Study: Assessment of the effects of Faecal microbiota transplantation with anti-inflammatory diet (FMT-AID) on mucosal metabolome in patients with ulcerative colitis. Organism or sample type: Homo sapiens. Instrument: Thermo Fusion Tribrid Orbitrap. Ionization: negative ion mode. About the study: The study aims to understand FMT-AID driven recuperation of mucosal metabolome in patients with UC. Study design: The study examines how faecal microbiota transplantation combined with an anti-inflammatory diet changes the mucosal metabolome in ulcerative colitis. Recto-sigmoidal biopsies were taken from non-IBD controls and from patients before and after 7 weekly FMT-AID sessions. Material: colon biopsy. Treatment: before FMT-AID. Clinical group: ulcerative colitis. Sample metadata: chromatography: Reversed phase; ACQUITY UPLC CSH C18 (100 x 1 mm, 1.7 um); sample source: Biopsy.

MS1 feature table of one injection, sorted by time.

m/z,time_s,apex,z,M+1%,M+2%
146.9232,358,3.4e4,-,-,-
138.9801,358,1.7e4,-,-,-
324.5293,358,1.4e4,-,-,-
328.9039,358,1.3e4,-,-,-
211.9180,358,9.9e3,-,-,-
113.0606,358,8.6e3,-,-,-
207.0682,358,7.9e3,-,-,-
259.1301,360,1.3e5,-,-,-
182.0458,360,6.3e4,-,-,-
281.1121,360,1.7e4,-,-,-
472.2416,360,1.3e4,-,-,-
371.1938,360,1.1e4,-,-,-
91.0017,361,3.3e4,-,-,-
324.0373,361,1.9e4,-,-,-
232.9148,361,1.5e4,-,-,-
514.8936,361,1.1e4,-,-,-
234.9861,361,9.1e3,-,-,-
304.9141,363,5.4e4,-,-,-
146.9611,363,4.5e4,-,-,-
175.9594,363,3.7e4,-,-,-
660.2753,363,1.8e4,-,-,-
174.0020,363,1.7e4,-,-,-
446.0721,363,1.6e4,-,-,-
384.9356,363,1.5e4,-,-,-
183.0663,363,1.2e4,-,-,-
90.9999,363,1.2e4,-,-,-
232.1192,363,1.1e4,-,-,-
452.9230,363,9.1e3,-,-,-
208.9343,363,8.0e3,-,-,-
157.0117,365,5.4e4,-,-,-
256.9553,365,2.9e4,-,-,-
372.9016,365,2.7e4,-,-,-
228.9603,365,1.3e4,-,-,-
289.0653,365,1.2e4,-,-,-
112.0039,365,7.7e3,-,-,-
148.9389,365,7.7e3,-,-,-
364.1516,365,7.5e3,-,-,-
154.9961,365,7.2e3,-,-,-
90.9946,367,2.6e4,-,-,-
529.2630,367,2.2e4,-,-,-
189.0768,367,1.9e4,-,-,-
89.0333,367,1.5e4,-,-,-
174.9514,367,1.5e4,-,-,-
199.0070,367,1.5e4,-,-,-
176.9603,367,1.4e4,-,-,-
238.9318,367,9.9e3,-,-,-
246.9365,367,8.4e3,-,-,-
198.9316,367,8.3e3,-,-,-
163.9413,367,7.6e3,-,-,-
174.9810,367,7.4e3,-,-,-
237.9078,367,7.1e3,-,-,-
129.9756,369,7.4e4,-,-,-
91.0128,369,5.1e4,-,-,-
220.0650,369,3.9e4,-,-,-
246.0807,369,3.8e4,-,-,-
178.9490,369,2.6e4,-,-,-
440.8891,369,2.1e4,-,-,-
218.9824,369,2.0e4,-,-,-
134.8647,369,1.5e4,-,-,-
446.2048,369,1.4e4,-,-,-
219.9516,369,1.4e4,-,-,-
141.0192,369,1.3e4,-,-,-
421.8836,369,1.0e4,-,-,-
385.8738,369,9.0e3,-,-,-
116.9421,369,8.7e3,-,-,-
136.8630,369,8.4e3,-,-,-
184.9930,369,7.0e3,-,-,-
277.1229,370,9.3e4,-,-,-
248.9606,370,8.7e4,-,-,-
606.0748,370,6.6e4,-,-,-
340.1186,370,3.8e4,-,-,-
316.9481,370,3.8e4,-,-,-
313.0996,370,3.7e4,-,-,-
124.0403,370,2.7e4,-,-,-
446.9060,370,2.0e4,-,-,-
315.0965,370,1.5e4,-,-,-
375.8781,370,1.4e4,-,-,-
248.0777,370,7.2e3,-,-,-
378.9186,372,4.5e4,-,-,-
306.9378,372,1.3e4,-,-,-
92.0076,372,1.1e4,-,-,-
254.9170,372,1.0e4,-,-,-
390.1674,372,9.8e3,-,-,-
134.8660,372,9.6e3,-,-,-
271.9294,372,8.6e3,-,-,-
181.0505,372,8.3e3,-,-,-
268.8685,372,7.3e3,-,-,-
232.9351,372,6.8e3,-,-,-
166.0509,374,1.0e5,-,-,-
186.9295,374,1.9e4,-,-,-
346.1159,374,1.7e4,-,-,-
172.9579,374,9.4e3,-,-,-
217.1082,374,8.0e3,-,-,-
121.9439,374,7.9e3,-,-,-
253.9189,374,6.9e3,-,-,-
123.0086,376,5.8e4,-,-,-
500.3092,376,2.9e4,-,-,-
132.8677,376,2.7e4,-,-,-
191.9463,376,2.4e4,-,-,-
411.1272,376,2.3e4,-,-,-
112.9990,376,1.9e4,-,-,-
155.0349,376,1.0e4,-,-,-
413.2043,376,9.9e3,-,-,-
218.9911,376,9.4e3,-,-,-
359.8712,376,8.8e3,-,-,-
162.9338,376,8.2e3,-,-,-
159.8938,376,7.1e3,-,-,-
306.9192,376,7.0e3,-,-,-
386.1588,377,3.4e4,-,-,-
206.0459,377,2.2e4,-,-,-
651.3112,377,2.1e4,-,-,-
413.2408,377,2.0e4,-,-,-
458.0777,377,1.6e4,-,-,-
152.0114,377,1.5e4,-,-,-
502.1182,377,1.3e4,-,-,-
201.0768,377,1.2e4,-,-,-
139.0036,377,1.0e4,-,-,-
127.0763,377,9.4e3,-,-,-
174.9605,377,9.0e3,-,-,-
227.8945,377,8.5e3,-,-,-
211.0976,377,8.4e3,-,-,-
115.0206,377,7.1e3,-,-,-
180.0302,379,6.5e4,-,-,-
565.0481,379,5.4e4,-,-,-
178.9777,379,4.8e4,-,-,-
293.1145,379,4.5e4,-,-,-
164.9272,379,4.1e4,-,-,-
164.0352,379,3.6e4,-,-,-
233.1031,379,3.1e4,-,-,-
153.0192,379,2.7e4,-,-,-
196.0615,379,2.2e4,-,-,-
252.0879,379,2.0e4,-,-,-
357.0893,379,1.9e4,-,-,-
119.9468,379,1.9e4,-,-,-
284.1618,379,1.6e4,-,-,-
310.0546,379,1.5e4,-,-,-
139.0399,379,1.2e4,-,-,-
198.0771,379,1.2e4,-,-,-
95.0249,379,8.7e3,-,-,-
73.0293,379,7.8e3,-,-,-
125.0243,381,5.4e4,-,-,-
90.9941,381,4.9e4,-,-,-
91.0135,381,2.9e4,-,-,-
203.0926,381,2.6e4,-,-,-
414.2137,381,1.9e4,-,-,-
662.1578,381,1.1e4,-,-,-
278.0284,381,1.0e4,-,-,-
112.9723,381,9.4e3,-,-,-
360.0315,381,8.4e3,-,-,-
610.0596,381,8.2e3,-,-,-
689.0744,381,7.4e3,-,-,-
472.0177,381,6.9e3,-,-,-
263.1039,383,9.3e4,1,13,-
168.0302,383,3.7e4,-,-,-
175.0612,383,1.2e4,-,-,-
309.0343,383,9.5e3,-,-,-
251.9764,383,9.4e3,-,-,-
627.1225,383,7.8e3,-,-,-
228.0515,388,4.5e4,-,-,-
588.2428,388,3.3e4,-,-,-
318.1462,388,1.4e4,-,-,-
316.5318,388,1.3e4,-,-,-
189.1134,388,1.3e4,-,-,-
194.0634,390,1.2e4,-,-,-
194.0323,390,1.0e4,-,-,-
211.0442,392,8.8e4,-,-,-
194.0390,392,2.9e4,-,-,-
107.0156,392,2.2e4,-,-,-
872.4857,392,1.9e4,-,-,-
186.9805,392,8.6e3,-,-,-
194.0404,393,9.0e4,-,-,-
194.0377,393,2.4e4,-,-,-
109.0293,393,1.7e4,-,-,-
194.0287,393,1.5e4,-,-,-
89.0336,393,1.1e4,-,-,-
193.3308,393,9.3e3,-,-,-
194.7653,393,8.4e3,-,-,-
286.1774,393,7.4e3,-,-,-
260.0178,395,1.9e4,-,-,-
213.9993,395,1.2e4,-,-,-
194.0507,397,8.4e4,1,11,-
183.0300,397,2.1e4,-,-,-
758.8698,397,1.9e4,2,66,-
428.2518,397,1.6e4,-,-,-
90.9953,397,1.5e4,-,-,-
108.0215,397,1.1e4,-,-,-
212.0451,397,9.2e3,-,-,-
468.9263,399,1.1e4,-,-,-
167.0542,399,9.1e3,-,-,-
361.9584,399,6.9e3,-,-,-
194.0740,400,7.1e4,-,-,-
650.7918,400,5.3e4,2,66,-
91.0051,400,3.4e4,-,-,-
194.7673,400,2.3e4,-,-,-
273.0368,400,1.9e4,-,-,-
389.0409,400,1.3e4,-,-,-
194.0406,402,1.1e5,-,-,-
388.9510,402,4.6e4,-,-,-
442.0108,402,4.0e4,-,-,-
402.1343,402,3.6e4,-,-,-
